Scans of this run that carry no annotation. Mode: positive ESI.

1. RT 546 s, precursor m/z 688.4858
684.9534 643
621.4221 276
505.3355 398
503.3195 334
447.2952 448
445.2809 292
389.2512 427
387.2363 385
117.0914 321
115.0753 999

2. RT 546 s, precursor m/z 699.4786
699.4767 999
697.4542 27
666.6039 35
665.6039 69
447.2960 26
402.3584 49
401.3526 118
385.3295 63
384.3269 217
117.0907 28

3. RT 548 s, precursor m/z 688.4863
685.9615 177
685.4576 842
684.9541 999
679.4604 85
505.3281 81
503.3199 81
447.2923 90
387.2325 117
117.0920 105
115.0764 421

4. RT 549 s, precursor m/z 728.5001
728.4993 999
726.8319 19
726.4988 58
726.1671 160
725.8328 195
725.4954 171
724.9683 36
563.3715 19
447.2875 24
389.2505 19

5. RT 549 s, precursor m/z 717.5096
679.4612 431
621.4205 595
563.3776 593
505.3357 890
447.2928 778
389.2519 783
233.1751 542
175.1328 695
157.1219 455
117.0905 999

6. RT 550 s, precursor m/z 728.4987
728.4987 999
726.8385 21
726.5032 45
726.1642 83
725.8326 99
725.4965 91
724.9730 18
679.4659 15
447.2941 21
389.2524 19

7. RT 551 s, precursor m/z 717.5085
679.4621 486
621.4194 557
563.3793 612
505.3347 876
447.2946 999
389.2503 848
313.1982 366
233.1750 373
175.1333 578
117.0917 799

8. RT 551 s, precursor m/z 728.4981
728.4991 999
726.8366 17
726.4978 25
726.1637 60
725.8320 78
725.4971 67
563.3752 15
447.2986 17
389.2520 20
117.0903 18

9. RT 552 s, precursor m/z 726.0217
724.4628 612
723.3971 999
563.3788 523
505.3357 640
447.2911 592
389.2498 646
233.1745 494
186.1227 506
175.1334 784
117.0911 685

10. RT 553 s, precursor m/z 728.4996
728.4990 999
726.4995 31
726.1661 55
725.8324 80
725.4961 73
563.3816 18
505.3380 17
447.2932 20
389.2541 16
117.0922 17

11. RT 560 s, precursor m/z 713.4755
713.4752 999
563.3763 62
505.3334 72
447.2920 64
186.1234 59
175.1345 60
157.1226 61
117.0910 76
115.0761 82
108.0872 66

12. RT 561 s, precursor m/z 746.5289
744.8427 345
679.4603 519
621.4197 559
563.3789 644
505.3376 999
447.2950 993
389.2523 828
233.1731 377
175.1329 680
117.0907 958

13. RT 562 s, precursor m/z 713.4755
713.4763 999
711.4296 50
563.3788 56
505.3355 47
447.2958 48
175.1339 43
166.1257 44
117.0904 85
115.0752 71
108.0863 56

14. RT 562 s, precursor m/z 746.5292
737.5045 388
679.4604 526
621.4227 625
563.3766 686
505.3359 999
447.2946 977
389.2522 921
233.1749 434
175.1329 650
117.0910 954

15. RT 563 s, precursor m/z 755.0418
679.4589 778
621.4199 734
563.3786 846
505.3392 886
447.2955 999
389.2514 899
331.2096 462
186.1224 526
175.1331 687
117.0900 904

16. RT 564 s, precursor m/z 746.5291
737.5029 457
679.4639 586
621.4197 669
563.3784 864
505.3362 932
447.2944 999
389.2538 985
175.1332 739
117.0914 929
115.0757 438

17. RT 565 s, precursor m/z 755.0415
679.4633 656
621.4196 858
563.3781 928
505.3335 940
447.2943 999
389.2511 855
186.1254 447
175.1320 760
157.1022 770
117.0906 820

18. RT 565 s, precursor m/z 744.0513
737.5043 413
679.4619 557
621.4181 622
563.3777 759
505.3365 928
447.2949 999
389.2528 938
175.1329 661
117.0911 674
115.0752 479

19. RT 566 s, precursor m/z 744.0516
737.5030 387
679.4619 603
621.4207 657
563.3784 728
505.3351 989
447.2953 999
389.2538 846
175.1328 501
117.0920 650
115.0763 609

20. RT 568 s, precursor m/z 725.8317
725.8308 999
723.5987 43
447.2952 54
438.2859 55
409.2675 50
233.1816 44
175.1313 108
117.0892 107
108.0857 43
87.0423 51

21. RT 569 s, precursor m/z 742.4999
742.4961 999
621.4226 85
563.3766 98
505.3347 145
447.2939 147
445.2786 89
389.2527 110
387.2355 92
117.0924 115
115.0765 151

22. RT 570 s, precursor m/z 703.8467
401.3506 85
385.3360 89
384.3246 156
366.1391 192
365.1366 999
175.1331 73
117.0904 152
115.0736 69
108.0861 98
87.0444 69

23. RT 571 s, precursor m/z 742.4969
742.4950 999
679.4609 49
621.4229 47
563.3793 46
505.3350 56
447.2959 66
445.2813 45
389.2537 68
117.0902 61
115.0757 63

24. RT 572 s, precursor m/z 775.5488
737.5048 479
679.4594 774
621.4186 662
563.3789 706
505.3349 999
447.2939 878
389.2521 781
175.1325 913
157.1057 530
117.0913 877

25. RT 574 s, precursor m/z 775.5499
737.5047 504
679.4622 620
621.4193 780
563.3774 810
505.3366 999
447.2940 967
389.2516 966
186.1236 469
175.1332 662
117.0905 927

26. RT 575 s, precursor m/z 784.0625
679.4621 699
621.4179 701
563.3749 722
505.3342 733
447.2951 999
389.2513 829
233.1742 540
175.1318 538
157.1027 515
117.0909 729

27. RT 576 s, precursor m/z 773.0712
737.5050 524
679.4636 508
621.4194 714
563.3765 679
505.3367 835
447.2940 999
389.2515 730
175.1332 633
117.0911 691
115.0754 407

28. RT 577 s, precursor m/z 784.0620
679.4611 629
621.4210 649
563.3749 707
505.3366 957
447.2928 999
389.2521 899
233.1746 486
186.1242 518
117.0907 829
115.0752 545

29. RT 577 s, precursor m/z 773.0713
737.5001 484
679.4599 644
621.4185 673
563.3772 834
505.3363 891
447.2927 999
389.2522 932
175.1325 639
117.0912 780
115.0759 509

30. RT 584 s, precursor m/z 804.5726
737.5023 456
679.4589 531
621.4180 734
563.3768 712
505.3313 831
447.2940 999
389.2520 867
233.1746 590
175.1327 588
117.0911 905

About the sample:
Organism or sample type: Homo sapiens
Instrument: maXis
Preparation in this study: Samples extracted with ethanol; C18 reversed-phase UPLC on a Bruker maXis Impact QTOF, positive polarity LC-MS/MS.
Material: skin swab
Clinical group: healthy late preterm infant
Method: C18 RP-UPLC maXis Impact positive mode
Accession: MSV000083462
